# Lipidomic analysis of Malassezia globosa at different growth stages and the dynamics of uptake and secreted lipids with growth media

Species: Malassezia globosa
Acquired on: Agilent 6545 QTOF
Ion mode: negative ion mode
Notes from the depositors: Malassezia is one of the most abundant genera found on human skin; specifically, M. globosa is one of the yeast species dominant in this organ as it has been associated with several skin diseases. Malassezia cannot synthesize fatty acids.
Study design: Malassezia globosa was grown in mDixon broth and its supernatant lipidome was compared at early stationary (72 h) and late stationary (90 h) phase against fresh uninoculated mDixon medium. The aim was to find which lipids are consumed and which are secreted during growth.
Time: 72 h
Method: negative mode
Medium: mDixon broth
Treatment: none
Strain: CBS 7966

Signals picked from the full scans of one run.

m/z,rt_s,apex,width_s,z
443.350,482,9.5e2,4,-
983.994,482,9.4e2,4,-
1036.995,482,8.9e2,7,-
531.318,482,1.2e3,21,-
176.005,483,9.6e2,2,-
247.024,485,1.6e3,6,-
161.004,485,1.3e3,2,-
217.036,486,9.0e2,4,-
207.010,487,1.4e3,7,-
278.033,488,9.0e2,6,-
737.165,488,1.5e3,5,1
736.167,488,1.2e3,3,-
708.155,489,1.2e3,4,-
234.027,490,1.5e3,3,-
146.012,491,1.4e3,13,-
231.012,491,1.2e3,11,-
156.014,492,1.1e3,2,-
128.002,492,1.0e3,1,-
217.035,492,9.3e2,3,-
143.901,494,1.8e3,9,-
113.002,494,1.6e3,4,-
128.999,494,1.2e3,8,-
109.041,494,1.2e3,2,-
174.828,494,1.1e3,6,-
249.023,496,1.3e3,2,-
114.936,496,8.9e2,10,-
146.012,497,1.5e3,12,-
190.019,497,1.7e3,8,-
262.039,497,1.1e3,4,-
263.035,498,8.8e2,6,-
148.008,498,1.1e3,5,-
174.024,499,1.5e3,23,-
104.997,499,1.4e3,4,-
169.834,500,9.1e2,7,-
177.017,500,1.1e3,8,-
247.062,500,9.8e2,16,-
116.025,500,1.3e3,2,-
173.010,503,1.0e3,5,-
206.014,503,1.6e3,6,-
172.831,503,1.6e3,5,-
247.025,503,1.6e3,4,-
219.029,504,1.7e3,4,-
123.902,504,2.0e3,9,-
149.004,504,1.3e3,2,-
107.025,504,9.0e2,9,-
530.321,505,8.7e2,11,-
109.040,505,1.4e3,3,-
220.028,506,1.1e3,7,-
112.007,506,1.0e3,4,-
219.010,506,9.8e2,4,-
129.021,508,1.9e3,15,-
230.014,508,1.0e3,2,-
103.002,509,2.0e3,4,-
186.007,510,1.7e3,25,-
247.024,510,1.7e3,3,-
189.023,511,9.1e2,7,-
262.039,512,9.5e2,7,-
177.001,512,1.2e3,4,-
805.983,514,8.8e2,3,-
796.172,514,1.6e3,4,-
825.181,515,1.6e3,3,1
313.079,515,1.6e3,2,-
219.028,515,1.3e3,5,-
841.179,515,9.5e2,3,1
220.013,516,8.9e2,2,-
147.009,516,2.0e3,9,-
161.008,516,8.9e2,2,-
149.006,516,1.2e3,5,-
221.010,516,9.7e2,3,-
245.030,517,1.1e3,2,-
128.998,517,1.1e3,2,-
119.025,517,8.8e2,3,-
339.328,517,9.1e2,3,-
530.322,518,1.0e3,10,-
513.328,518,1.2e3,2,-
132.923,519,1.6e3,9,-
139.007,519,1.3e3,3,-
458.280,519,9.5e2,6,-
486.293,520,1.7e3,5,-
460.333,520,1.6e3,4,-
314.080,520,1.3e3,4,-
265.149,520,8.9e2,7,-
158.036,520,8.8e2,3,-
461.330,520,1.4e3,5,-
297.048,520,1.4e3,3,-
803.107,520,1.2e3,3,1
565.380,520,9.2e2,4,-
441.289,520,9.0e2,2,-
337.207,520,8.9e2,8,-
567.538,520,1.8e3,2,-
417.286,520,1.0e3,5,-
755.177,520,1.0e3,5,-
120.040,520,9.0e2,4,-
451.294,521,1.4e3,6,1
418.326,521,1.3e3,4,-
329.271,521,9.9e2,5,-
489.281,521,9.4e2,3,-
421.228,521,8.8e2,3,-
416.326,521,1.4e3,4,-
568.540,521,1.1e3,2,-
